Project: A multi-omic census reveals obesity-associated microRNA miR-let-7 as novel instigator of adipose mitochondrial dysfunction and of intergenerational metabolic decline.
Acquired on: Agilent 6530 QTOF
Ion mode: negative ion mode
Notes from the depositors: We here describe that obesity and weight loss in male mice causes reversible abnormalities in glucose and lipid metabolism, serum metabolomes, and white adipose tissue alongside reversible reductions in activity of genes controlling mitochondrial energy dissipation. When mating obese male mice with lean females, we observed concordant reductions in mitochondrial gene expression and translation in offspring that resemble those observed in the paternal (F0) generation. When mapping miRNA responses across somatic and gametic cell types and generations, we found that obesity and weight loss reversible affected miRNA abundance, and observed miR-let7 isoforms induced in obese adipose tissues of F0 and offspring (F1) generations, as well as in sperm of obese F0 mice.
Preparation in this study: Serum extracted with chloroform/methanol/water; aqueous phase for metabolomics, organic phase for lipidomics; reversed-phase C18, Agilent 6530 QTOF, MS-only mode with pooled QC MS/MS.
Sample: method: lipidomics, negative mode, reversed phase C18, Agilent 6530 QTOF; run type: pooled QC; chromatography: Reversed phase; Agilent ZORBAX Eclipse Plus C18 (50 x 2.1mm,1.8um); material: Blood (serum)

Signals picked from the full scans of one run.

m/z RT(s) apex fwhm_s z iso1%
489.279 179 5.2e3 37 1 37
391.209 181 8.3e3 6 - -
329.249 181 3.2e4 4 1 24
501.242 181 3.2e4 5 1 25
533.455 181 3.0e4 4 1 38
495.226 181 1.1e4 5 1 26
691.444 181 6.5e3 4 1 43
773.448 181 5.1e3 4 1 52
855.451 181 4.5e3 5 1 41
435.214 181 4.2e3 4 1 28
609.442 181 3.8e3 4 1 45
473.210 181 3.3e3 7 1 25
255.235 182 1.7e6 5 1 18
337.237 182 2.8e5 5 1 19
419.240 182 9.9e4 5 1 22
615.458 182 3.3e4 4 1 38
697.461 182 1.5e4 5 1 42
413.223 182 1.3e4 5 1 26
583.246 182 1.1e4 6 1 28
353.210 182 8.3e3 5 1 22
577.229 182 7.7e3 5 1 26
779.465 182 7.4e3 5 1 47
411.252 182 6.5e3 4 1 31
367.248 182 4.9e3 5 1 23
659.232 182 4.4e3 7 1 35
313.192 182 3.6e3 5 1 21
893.681 182 3.5e3 4 1 60
811.677 182 3.5e3 4 1 56
276.993 182 3.7e3 108 - -
665.249 183 3.8e3 7 - -
305.249 185 4.2e4 5 1 21
387.252 185 6.9e3 4 1 30
417.321 187 3.9e3 6 1 35
537.380 187 5.7e3 6 1 39
588.432 187 5.3e3 10 1 45
329.249 190 3.4e4 4 1 27
411.252 190 7.2e3 5 1 28
423.266 192 3.3e3 7 - -
521.241 192 1.1e4 6 1 29
461.230 192 5.4e3 5 1 29
281.250 193 2.8e6 5 1 20
363.253 193 4.2e5 5 1 22
445.255 193 1.2e5 5 1 23
585.487 193 7.2e4 4 1 38
667.489 193 5.7e4 4 1 44
527.258 193 3.3e4 6 1 28
749.492 193 2.4e4 5 1 44
439.239 193 1.6e4 5 1 27
417.224 193 1.2e4 6 1 26
609.261 193 1.1e4 7 1 31
379.227 193 1.0e4 5 1 29
366.230 193 1.0e4 6 1 21
743.474 193 9.0e3 4 1 46
831.495 193 8.8e3 5 1 49
971.726 193 6.6e3 4 1 59
825.478 193 6.4e3 4 1 48
661.472 193 5.8e3 4 1 41
499.224 193 5.2e3 7 1 28
907.480 193 4.7e3 5 1 45
685.247 193 4.1e3 8 - -
622.381 193 3.7e3 5 - -
889.724 193 6.6e3 4 1 63
339.209 193 4.4e3 5 - -
1053.728 193 4.0e3 5 1 76
377.237 193 3.3e3 6 1 36
603.244 194 6.4e3 6 - -
393.263 194 5.7e3 6 1 27
349.236 195 3.9e3 8 - -
691.264 195 3.7e3 8 - -
265.148 198 3.8e3 9 1 18
764.550 199 3.7e4 4 1 50
846.553 199 3.9e3 5 1 54
355.265 199 7.9e3 4 1 26
590.446 201 1.3e4 7 1 39
560.435 202 3.6e4 5 1 36
331.265 202 3.4e4 4 1 24
413.269 202 5.1e3 5 1 34
572.435 202 4.7e3 10 1 50
269.249 203 1.7e4 5 1 23
602.446 205 2.4e4 6 1 38
156.993 206 6.3e3 224 - -
604.461 207 5.7e4 5 1 39
307.265 207 3.3e4 5 1 22
389.278 207 5.2e3 8 1 30
776.498 210 6.2e3 4 1 49
1370.779 211 4.0e3 4 1 61
574.452 212 2.7e5 7 1 35
656.454 212 8.9e3 6 1 37
295.264 213 8.5e3 6 1 24
586.451 214 1.0e4 10 1 40
616.461 214 2.0e4 10 1 40
618.477 217 6.9e4 7 1 39
604.461 218 1.3e4 5 1 40
357.280 219 3.6e3 6 1 33
419.239 222 4.0e3 6 1 28
283.266 223 5.4e5 4 1 19
365.268 223 7.6e4 4 1 23
447.270 223 2.4e4 4 1 26
589.516 223 5.6e3 2 1 41
671.519 223 4.7e3 3 1 45
611.278 223 4.6e3 5 1 37
529.274 223 1.0e4 5 1 28
441.253 223 4.5e3 6 1 31
451.304 224 6.0e3 6 - -
369.301 224 2.7e4 5 1 27
425.304 226 3.3e3 4 1 39
397.301 228 5.2e3 4 1 29
670.469 231 6.7e3 6 1 39
588.467 231 2.0e5 6 1 36
309.280 231 8.4e4 5 1 22
391.283 231 1.1e4 5 1 28
473.286 232 3.5e3 5 1 36
600.466 232 5.7e3 16 1 48
630.477 233 6.6e3 6 1 46
521.384 234 2.2e4 5 1 34
603.388 234 7.1e3 5 1 35
632.492 235 1.9e4 5 1 49
641.409 239 9.1e3 5 1 47
733.549 240 6.1e3 6 1 59
614.482 241 7.0e3 8 1 40
469.029 241 4.2e3 82 1 16
297.279 244 5.4e3 6 1 21
833.518 245 5.5e4 5 1 48
915.521 245 4.4e3 6 1 50
764.528 245 3.6e3 8 - -
881.518 248 1.6e4 6 1 57
939.521 248 1.3e4 5 1 56
309.176 248 3.5e3 29 - -
857.519 248 2.0e5 5 1 50
1021.524 249 3.8e3 5 1 61
421.157 249 3.3e3 59 - -
602.482 250 6.3e4 5 1 39
841.568 251 4.3e3 6 1 51
759.565 252 3.1e4 6 1 47
859.531 253 3.6e4 13 1 44
887.617 253 8.4e3 5 1 62
883.534 256 1.0e5 5 1 52
965.536 256 7.3e3 6 1 49
745.502 257 8.3e3 5 1 46
465.309 257 5.9e3 14 1 41
861.541 257 4.9e3 10 - -
747.564 258 1.1e4 6 1 48
1063.689 259 4.3e3 5 1 58
616.498 262 4.9e3 6 1 45
499.172 262 3.2e3 77 1 27
835.533 263 1.6e4 5 1 52
871.534 264 1.3e4 5 1 49
143.992 264 4.9e3 111 - -
700.536 265 4.5e3 5 1 49
545.015 265 3.3e3 81 1 16
311.296 267 1.3e4 6 1 26
732.562 268 6.0e4 5 1 44
768.539 268 8.2e3 5 1 50
846.555 268 6.4e3 5 1 57
815.557 268 4.2e3 5 1 38
814.564 268 6.2e3 5 - -
159.977 269 3.9e3 78 - -
1426.840 271 4.4e3 5 1 77
788.544 271 9.9e3 6 1 51
446.375 272 1.7e4 6 1 34
445.368 273 7.2e3 6 - -
305.024 274 2.0e4 204 1 13
337.310 274 1.1e4 5 1 26
387.027 274 9.4e3 83 - -
519.369 274 7.0e3 5 1 39
761.581 275 1.2e5 5 1 47
843.584 275 1.5e4 5 1 52
925.586 275 5.7e3 5 1 56
812.545 275 3.8e3 6 1 47
747.520 275 1.0e4 5 1 44
687.543 275 3.7e3 6 1 48
171.028 276 1.4e4 9 1 8
1452.857 276 4.3e3 5 1 82
943.550 276 6.0e3 5 1 50
461.363 276 3.9e3 5 1 32
861.550 277 1.5e5 4 1 49
709.503 277 8.3e3 4 1 52
791.513 277 3.6e3 3 1 44
627.499 277 1.2e5 5 1 43
537.380 277 1.6e4 5 1 33
717.569 278 3.7e3 11 - -
909.550 280 3.9e4 6 1 53
885.551 280 1.9e6 6 1 54
885.780 280 1.6e5 5 1 46
887.899 280 9.6e3 3 - -
1049.555 280 7.2e3 8 1 62
752.540 280 3.7e3 5 1 43
830.560 281 5.5e3 7 - -
1043.538 281 3.8e3 7 1 57
1065.522 281 3.7e3 8 1 56
967.553 281 3.4e4 8 1 54
629.513 281 3.4e4 7 1 42
1131.559 282 3.7e3 9 1 62
828.545 283 1.0e4 5 1 47
750.529 283 5.3e3 7 1 48
814.559 283 3.1e4 11 1 50
653.515 283 4.1e3 5 1 43
804.581 283 4.0e3 6 1 57
714.552 284 4.5e4 6 1 43
915.599 284 7.2e3 6 1 60
896.562 284 5.2e3 17 1 56
479.374 286 4.3e4 5 1 31
838.559 287 1.8e4 14 1 53
899.565 287 9.8e3 7 1 53
68.996 287 8.9e3 21 - -
561.377 287 8.8e3 5 1 33
465.308 287 5.0e3 24 1 39
911.564 288 2.0e4 5 1 57
293.177 288 1.6e4 10 1 22
179.057 288 5.8e3 7 - -
488.379 288 5.7e3 6 - -
375.180 288 4.8e3 11 - -
159.977 288 4.7e3 9 - -
373.011 288 3.4e3 8 - -
155.003 288 3.3e3 9 - -
489.375 288 2.1e4 6 1 31
387.026 288 1.7e4 18 1 12
143.992 288 1.6e4 6 - -
265.148 288 1.3e4 6 1 16
463.012 288 1.0e4 9 1 16
341.111 288 1.0e4 7 1 18
291.200 288 9.4e3 7 1 22
89.025 288 7.5e3 8 - -
61.989 288 6.7e3 6 - -
116.972 288 6.1e3 5 - -
319.231 288 5.3e3 7 1 27
376.102 288 5.2e3 6 - -
253.033 288 4.2e3 8 - -
283.034 288 3.9e3 7 - -
276.993 288 3.5e3 11 - -
374.993 288 3.3e3 10 - -
171.028 289 4.3e4 7 1 6
223.020 289 3.8e4 24 - -
305.023 289 3.3e4 20 1 11
194.989 289 3.1e4 11 1 6
127.001 289 1.9e4 7 - -
381.009 289 1.4e4 9 1 11
400.146 289 1.1e4 7 - -
305.215 289 9.8e3 6 1 21
277.184 289 9.6e3 7 - -
309.175 289 7.7e3 7 1 21
422.132 289 6.2e3 7 - -
156.999 289 6.2e3 5 - -
353.202 289 6.2e3 6 1 24
469.029 289 6.0e3 11 - -
401.137 289 5.1e3 7 - -
340.126 289 5.0e3 8 - -
787.595 289 4.1e3 4 - -
143.027 289 4.0e3 4 - -
397.227 289 3.9e3 6 1 28
545.014 289 3.9e3 9 - -
325.184 289 3.2e3 6 1 25
299.006 289 2.2e4 15 1 10
773.534 289 2.2e4 4 1 46
802.559 289 5.7e3 4 1 46
291.008 289 4.7e3 9 - -
337.229 289 4.2e3 6 - -
225.005 289 3.3e3 24 - -
763.589 289 3.3e3 3 - -
158.975 290 2.7e4 9 - -
445.199 290 2.3e4 99 - -
283.031 290 3.9e3 5 - -
888.568 290 8.9e4 5 1 29
100.934 290 1.4e4 9 - -
969.567 291 6.8e3 6 1 58
181.071 291 4.5e3 15 - -
507.367 292 4.8e3 12 1 30
920.564 292 3.9e3 13 - -
446.203 293 5.6e3 37 - -
425.363 293 4.0e3 24 1 32
760.493 294 3.7e3 5 - -
872.564 295 6.0e3 9 1 50
790.560 295 3.1e4 8 1 49
840.576 296 6.4e4 6 1 51
922.577 296 8.0e3 8 1 53
758.578 296 4.7e4 6 1 46
812.550 296 9.3e3 8 1 46
698.557 297 4.5e4 6 1 46
863.564 297 1.4e4 6 - -
788.588 297 7.1e3 7 1 47
734.533 297 4.4e3 7 1 48
912.573 298 1.2e4 6 - -
864.575 298 6.2e4 6 1 52
911.566 298 7.1e3 6 - -
946.578 299 8.7e3 7 1 51
970.575 299 3.8e3 8 1 53
239.094 299 3.7e3 10 - -
828.575 300 3.8e3 8 1 60
239.085 303 4.1e3 3 - -
313.079 303 3.8e3 5 - -
1454.872 304 7.7e3 4 1 79
980.580 304 6.2e3 2 1 63
409.310 304 3.9e3 17 1 35
157.000 305 4.7e3 14 - -
913.581 306 1.1e4 5 1 71
974.565 306 4.1e3 6 1 58
738.507 306 5.8e3 6 1 62
337.235 306 3.5e3 85 1 28
898.578 307 3.5e4 7 1 55
876.596 307 4.7e3 7 - -
792.539 307 4.1e3 9 1 59
1574.136 307 1.4e4 4 1 95
846.585 307 9.8e3 6 1 55
816.577 308 8.8e5 6 1 51
816.795 308 6.5e4 2 - -
870.551 308 1.1e4 5 1 54
802.559 308 7.9e3 5 1 46
810.511 308 3.3e3 6 1 50
742.538 308 1.4e4 6 1 46
775.550 308 4.3e3 6 1 62
762.508 309 9.6e3 7 1 49
786.508 309 6.6e3 6 1 55
1598.136 310 6.3e3 5 1 104
864.576 311 3.4e5 6 1 53
1622.135 311 7.6e3 7 1 96
946.578 311 1.0e4 9 1 62
1647.141 311 4.7e3 5 1 62
918.548 311 4.2e3 7 1 65
840.577 312 5.4e5 6 1 52
766.539 312 8.7e3 7 1 59
894.563 312 7.9e3 6 1 57
804.573 312 4.7e3 7 1 43
826.559 312 4.3e3 7 1 51
234.976 312 3.9e3 14 - -
789.612 313 4.9e3 7 - -
1646.137 313 4.4e3 6 - -
922.578 313 2.1e4 8 1 56
339.326 314 4.8e3 13 1 28
913.581 317 6.0e3 6 - -
768.552 318 3.6e3 18 - -
842.590 318 1.5e5 15 - -
365.341 318 8.6e3 5 1 31
796.512 318 5.4e3 6 1 46
714.507 319 3.3e4 6 1 42
792.574 320 3.3e4 7 1 49
890.591 320 3.3e4 7 1 57
972.594 320 3.5e3 8 1 66
874.575 321 3.9e3 8 1 52
552.499 321 4.1e3 11 1 48
762.508 322 1.8e5 5 1 45
866.591 322 1.1e5 7 1 50
844.512 322 2.4e4 2 1 51
948.593 322 9.8e3 8 1 56
845.588 322 7.1e3 4 - -
554.514 322 4.5e3 7 1 38
846.537 322 3.6e3 5 - -
738.507 323 7.5e4 5 1 45
614.535 323 8.8e3 5 1 45
820.514 323 1.1e4 6 1 51
843.594 324 7.2e4 13 - -
655.420 325 4.1e3 6 1 44
924.593 325 1.6e4 13 1 57
582.509 325 4.3e3 6 1 49
565.446 325 4.1e3 15 1 39
239.095 325 3.5e3 23 - -
1006.596 326 4.3e3 7 1 54
387.026 327 6.2e3 8 1 14
831.593 327 6.0e3 10 - -
637.467 327 5.7e3 5 1 43
830.590 328 1.5e4 6 1 44
822.534 329 5.4e3 3 1 53
740.522 330 3.4e4 6 1 44
804.578 331 3.7e3 8 1 52
976.581 331 3.5e3 11 - -
788.523 331 5.1e4 5 1 50
900.594 331 2.9e4 11 1 52
848.591 331 5.8e3 7 1 50
870.531 331 5.7e3 7 1 55
878.601 331 4.9e3 10 1 57
818.592 332 4.3e5 8 1 48
744.553 332 7.4e3 8 1 54
1578.166 332 5.9e3 6 1 101
872.564 332 5.8e3 7 1 51
794.552 332 3.6e3 11 1 50
854.591 332 7.0e3 12 1 56
764.523 333 1.0e5 6 1 48
824.579 333 4.5e3 7 1 49
846.527 333 1.3e4 6 1 46
902.601 333 5.7e3 11 - -
982.597 335 7.0e3 13 1 57
850.596 336 3.8e3 9 1 53
726.588 336 4.1e3 6 1 60
826.596 337 8.6e3 7 1 54
786.610 337 4.1e3 7 1 60
239.089 337 3.8e3 3 - -
353.341 338 3.8e3 13 1 27
143.992 339 3.5e3 12 - -
291.008 339 3.4e3 10 - -
223.020 339 3.6e4 15 1 8
305.023 339 2.4e4 12 - -
463.012 340 5.2e3 11 1 19
239.095 340 4.2e3 10 - -
387.026 340 9.8e3 10 1 14
698.512 341 8.7e3 7 1 45
746.512 343 9.5e4 7 1 49
828.517 343 1.6e4 6 1 50
716.522 343 7.1e3 9 1 46
381.009 343 6.4e3 32 - -
156.997 343 5.7e3 31 - -
804.516 345 1.0e4 5 1 45
